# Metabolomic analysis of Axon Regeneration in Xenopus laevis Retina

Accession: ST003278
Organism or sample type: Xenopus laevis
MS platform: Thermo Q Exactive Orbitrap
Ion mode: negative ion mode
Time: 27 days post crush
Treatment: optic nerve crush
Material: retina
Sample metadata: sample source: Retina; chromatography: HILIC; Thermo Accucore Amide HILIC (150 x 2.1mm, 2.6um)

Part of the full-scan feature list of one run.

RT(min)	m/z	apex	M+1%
5.23	140.985	1.6e5	-
5.23	180.892	1.5e5	-
5.23	131.915	1.5e5	-
5.23	244.096	1.5e5	-
5.23	318.019	1.4e5	-
5.23	286.081	1.4e5	-
5.23	189.931	1.4e5	-
5.23	138.889	1.3e5	-
5.23	309.987	1.3e5	-
5.23	174.839	1.2e5	-
5.23	128.959	1.2e5	-
5.23	150.889	1.2e5	-
5.23	114.933	1.1e5	-
5.23	171.831	1.1e5	-
5.23	133.923	1.1e5	-
5.23	113.925	1.0e5	-
5.23	256.822	1.0e5	-
5.23	145.930	1.0e5	-
5.23	106.021	9.9e4	-
5.23	190.921	9.6e4	-
5.23	117.918	9.5e4	-
5.23	113.988	9.3e4	-
5.23	232.109	7.8e4	-
5.23	130.014	7.7e4	-
5.23	151.873	7.6e4	-
5.23	121.013	7.6e4	-
5.23	441.681	7.5e4	-
5.23	158.938	7.0e4	-
5.23	213.879	7.0e4	-
5.23	119.034	7.0e4	-
5.23	253.827	6.9e4	-
5.23	246.125	6.7e4	-
5.23	265.851	6.6e4	-
5.23	261.813	6.3e4	-
5.23	173.857	5.7e4	-
5.23	789.378	5.7e4	-
5.23	104.953	5.6e4	-
5.23	94.924	5.6e4	-
5.23	267.848	4.9e4	-
5.23	118.926	4.9e4	-
5.23	160.918	4.9e4	-
5.23	228.994	4.9e4	-
5.23	128.932	4.6e4	-
5.23	92.974	4.1e4	-
5.23	173.828	4.0e4	-
5.23	246.093	3.9e4	-
5.23	152.886	3.3e4	-
5.23	159.065	2.2e4	-
5.23	993.370	2.1e4	-
5.25	279.867	3.6e4	-
5.26	91.019	1.2e5	-
5.26	117.018	6.6e4	-
5.26	121.028	2.8e4	-
5.28	145.050	7.8e4	-
5.28	94.924	3.6e4	-
5.28	164.926	3.5e4	-
5.30	194.905	1.5e5	-
5.30	157.862	1.0e5	-
5.30	92.927	1.0e5	-
5.30	208.934	8.1e4	-
5.30	114.016	7.5e4	-
5.30	169.834	6.8e4	-
5.30	87.007	6.6e4	-
5.30	131.034	4.5e4	-
5.30	87.709	4.4e4	-
5.30	148.007	3.4e4	-
5.30	170.944	2.7e4	-
5.30	187.097	2.2e4	-
5.32	192.051	4.3e4	-
5.32	789.361	4.0e4	-
5.33	441.681	2.2e5	-
5.33	163.839	1.9e5	-
5.33	439.684	1.9e5	-
5.33	158.990	1.5e5	-
5.33	443.679	1.3e5	-
5.33	437.687	9.1e4	-
5.33	161.849	4.2e4	-
5.33	471.710	3.9e4	-
5.33	236.096	3.5e4	-
5.33	224.078	1.9e4	-
5.33	161.071	1.8e4	-
5.35	181.837	2.3e4	-
5.38	91.026	2.2e5	-
5.38	90.994	1.5e5	-
5.38	197.812	8.1e4	-
5.38	195.815	6.8e4	-
5.38	91.013	6.6e4	-
5.38	157.872	5.9e4	-
5.38	91.027	5.4e4	-
5.38	879.174	4.7e4	-
5.38	135.970	4.6e4	-
5.38	297.869	4.6e4	-
5.38	898.337	4.0e4	-
5.38	215.138	3.8e4	-
5.38	250.112	3.7e4	-
5.38	191.855	3.6e4	-
5.38	227.794	3.6e4	-
5.38	211.831	3.4e4	-
5.38	142.896	3.4e4	-
5.38	381.161	3.4e4	-
5.38	194.924	3.2e4	-
5.38	222.080	3.1e4	-
5.38	159.869	2.7e4	-
5.38	105.959	2.7e4	-
5.38	191.929	2.5e4	-
5.38	174.088	2.0e4	-
5.38	301.863	1.4e4	-
5.38	172.110	1.2e4	-
5.40	221.801	2.5e5	-
5.40	196.811	2.4e5	-
5.40	256.050	2.4e5	-
5.40	125.898	2.3e5	-
5.40	204.944	2.3e5	-
5.40	172.867	2.2e5	-
5.40	146.938	2.1e5	-
5.40	155.874	1.9e5	-
5.40	223.799	1.9e5	-
5.40	235.926	1.7e5	-
5.40	286.081	1.7e5	-
5.40	223.849	1.6e5	-
5.40	200.805	1.6e5	-
5.40	84.950	1.5e5	-
5.40	235.084	1.4e5	12
5.40	225.796	1.2e5	-
5.40	127.896	1.1e5	-
5.40	258.047	9.4e4	-
5.40	188.933	9.1e4	-
5.40	249.942	8.3e4	-
5.40	177.844	7.9e4	-
5.40	203.844	7.3e4	-
5.40	215.868	6.5e4	-
5.40	182.896	6.3e4	-
5.40	126.880	5.8e4	-
5.40	305.964	4.7e4	-
5.40	174.864	4.4e4	-
5.40	299.867	4.2e4	-
5.40	203.947	3.8e4	-
5.40	307.961	3.7e4	-
5.40	127.869	2.4e4	-
5.40	178.815	2.1e4	-
5.40	206.944	1.8e4	-
5.40	181.899	1.8e4	-
5.40	252.109	1.5e4	-
5.42	170.872	1.6e4	-
5.42	316.802	1.1e4	-
5.42	144.942	1.1e4	-
5.42	160.822	1.0e4	-
5.42	206.789	9.1e3	-
5.47	214.135	2.4e5	-
5.47	200.119	2.3e5	-
5.47	189.931	2.1e5	-
5.47	173.084	1.7e5	-
5.47	127.896	1.5e5	-
5.47	197.813	9.6e4	-
5.47	126.880	8.8e4	-
5.47	182.896	8.5e4	-
5.47	258.916	8.3e4	-
5.47	179.841	6.7e4	-
5.47	180.972	6.6e4	-
5.47	192.928	6.5e4	-
5.47	179.902	5.9e4	-
5.47	92.927	5.7e4	-
5.47	238.858	5.3e4	-
5.47	128.877	5.1e4	-
5.47	174.864	4.9e4	-
5.47	307.961	4.8e4	-
5.47	156.056	4.5e4	-
5.47	135.970	4.4e4	-
5.47	299.866	4.3e4	-
5.47	161.849	4.2e4	-
5.47	228.994	4.1e4	-
5.47	197.814	4.1e4	-
5.47	132.869	4.1e4	-
5.47	191.855	3.9e4	-
5.47	163.846	3.6e4	-
5.47	297.869	3.3e4	-
5.47	171.870	3.3e4	-
5.47	187.106	3.2e4	-
5.47	169.873	3.2e4	-
5.47	246.125	2.9e4	-
5.47	164.832	2.6e4	-
5.47	185.865	2.5e4	-
5.47	178.904	2.3e4	-
5.47	253.827	2.0e4	-
5.47	336.859	1.9e4	-
5.47	257.919	1.7e4	-
5.47	326.831	1.6e4	-
5.47	182.899	1.5e4	-
5.47	247.890	1.5e4	-
5.47	118.004	1.1e4	-
5.47	260.916	9.5e3	-
5.49	232.109	3.6e4	-
5.49	87.707	1.7e4	-
5.54	180.899	2.2e5	-
5.54	127.896	1.4e5	-
5.54	160.838	1.2e5	-
5.54	223.849	9.0e4	-
5.54	173.085	8.4e4	-
5.54	248.887	6.4e4	-
5.54	172.084	6.1e4	-
